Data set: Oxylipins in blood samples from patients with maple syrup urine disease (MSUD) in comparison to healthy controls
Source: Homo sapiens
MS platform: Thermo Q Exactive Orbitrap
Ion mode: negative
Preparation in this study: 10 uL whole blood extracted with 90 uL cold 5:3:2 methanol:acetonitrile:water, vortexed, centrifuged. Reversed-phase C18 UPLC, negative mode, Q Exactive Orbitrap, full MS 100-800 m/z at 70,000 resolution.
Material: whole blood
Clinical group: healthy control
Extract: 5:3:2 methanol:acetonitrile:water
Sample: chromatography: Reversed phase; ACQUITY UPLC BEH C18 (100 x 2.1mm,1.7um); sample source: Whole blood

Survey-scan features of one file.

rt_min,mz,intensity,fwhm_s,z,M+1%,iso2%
1.78,219.088,1.7e5,25,-,-,-
1.78,191.057,1.6e5,22,-,-,-
1.78,245.104,1.2e5,24,-,-,-
1.78,232.120,1.1e5,32,-,-,-
1.78,214.073,1.0e5,15,-,-,-
1.78,194.056,1.0e5,23,-,-,-
1.78,107.037,1.0e5,30,-,-,-
1.78,165.085,9.3e4,59,-,-,-
1.78,232.109,9.0e4,35,-,-,-
1.78,239.115,6.9e4,11,-,-,-
1.78,252.099,6.7e4,5,-,-,-
1.78,275.152,6.6e4,12,-,-,-
1.78,179.093,1.6e5,62,-,-,-
1.78,172.062,1.2e5,25,-,-,-
1.78,136.893,1.1e5,8,-,-,-
1.78,158.071,8.9e4,30,-,-,-
1.78,135.030,8.3e4,21,-,-,-
1.78,246.100,7.7e4,18,-,-,-
1.78,165.040,7.5e4,24,-,-,-
1.78,191.947,7.0e4,36,-,-,-
1.78,101.034,6.5e4,6,-,-,-
1.79,161.082,1.7e5,30,-,-,-
1.79,173.046,1.4e5,25,-,-,-
1.79,206.082,8.1e4,3,-,-,-
1.79,115.029,7.5e4,24,-,-,-
1.79,207.125,7.0e4,34,-,-,-
1.79,275.115,6.8e4,3,-,-,-
1.79,178.073,6.5e4,4,-,-,-
1.79,258.136,6.2e4,11,-,-,-
1.79,100.003,5.6e4,7,-,-,-
1.79,199.062,5.3e4,3,-,-,-
1.79,147.920,2.1e5,113,-,-,-
1.79,168.040,8.3e4,23,-,-,-
1.79,103.013,7.8e4,25,-,-,-
1.79,260.916,7.3e4,59,-,-,-
1.79,126.018,7.3e4,21,-,-,-
1.80,192.928,3.2e5,155,-,-,-
1.80,126.066,8.9e4,19,-,-,-
1.80,256.120,8.0e4,28,-,-,-
1.80,116.931,6.5e4,2,-,-,-
1.80,184.062,6.3e4,12,-,-,-
1.80,172.097,6.2e4,16,-,-,-
1.80,159.938,6.0e4,7,-,-,-
1.80,275.018,5.1e4,3,-,-,-
1.80,480.797,1.9e5,45,-,-,-
1.80,201.078,1.7e5,27,-,-,-
1.80,194.923,1.2e5,65,-,-,-
1.80,259.120,9.5e4,41,-,-,-
1.80,319.994,6.4e4,5,-,-,-
1.80,212.094,6.3e4,7,-,-,-
1.80,344.017,5.5e4,49,-,-,-
1.81,205.109,3.9e5,61,-,-,-
1.82,162.077,1.1e5,33,-,-,-
1.82,524.939,6.8e4,8,-,-,-
1.82,165.055,2.4e5,5,-,-,-
1.82,136.893,1.2e5,5,-,-,-
1.82,366.877,7.3e4,4,-,-,-
1.83,193.926,4.3e5,135,-,-,-
1.83,322.887,9.5e4,71,-,-,-
1.83,106.036,5.2e4,3,-,-,-
1.83,146.922,3.7e5,142,-,-,-
1.83,190.073,1.2e5,29,-,-,-
1.83,261.914,1.1e5,79,-,-,-
1.83,183.897,1.0e5,64,-,-,-
1.84,198.078,1.2e5,26,-,-,-
1.84,130.058,7.3e4,44,-,-,-
1.84,118.058,7.1e4,9,-,-,-
1.84,116.924,5.8e4,4,-,-,-
1.85,210.077,3.2e5,4,-,-,-
1.85,116.931,6.6e4,6,-,-,-
1.85,198.885,5.5e4,3,-,-,-
1.85,231.931,5.1e4,2,-,-,-
1.85,118.926,3.3e5,123,-,-,-
1.85,375.120,1.3e5,4,-,-,-
1.86,236.093,6.2e4,2,-,-,-
1.86,204.066,3.3e5,4,-,-,-
1.87,255.088,1.8e5,6,-,-,-
1.87,168.988,1.5e5,7,-,-,-
1.87,343.004,6.2e4,33,-,-,-
1.87,248.115,5.4e4,3,-,-,-
1.87,208.061,5.6e4,6,-,-,-
1.87,152.977,4.4e4,3,-,-,-
1.89,519.151,5.9e4,1,-,-,-
1.89,273.135,5.2e4,3,-,-,-
1.90,377.136,8.5e4,4,-,-,-
1.90,212.979,8.4e4,8,-,-,-
1.90,208.953,6.2e4,37,-,-,-
1.90,370.886,5.8e4,77,-,-,-
1.90,343.973,5.0e4,57,-,-,-
1.90,127.872,4.6e4,3,-,-,-
1.90,114.933,4.7e5,131,-,-,-
1.90,136.893,1.4e5,20,-,-,-
1.90,550.208,1.1e5,14,-,-,-
1.90,385.169,1.0e5,6,-,-,-
1.90,348.044,6.9e4,40,-,-,-
1.90,442.017,5.6e4,12,-,-,-
1.90,594.877,5.4e4,8,-,-,-
1.91,478.187,1.3e5,14,-,-,-
1.91,182.899,5.8e4,23,-,-,-
1.92,197.081,2.3e5,7,-,-,-
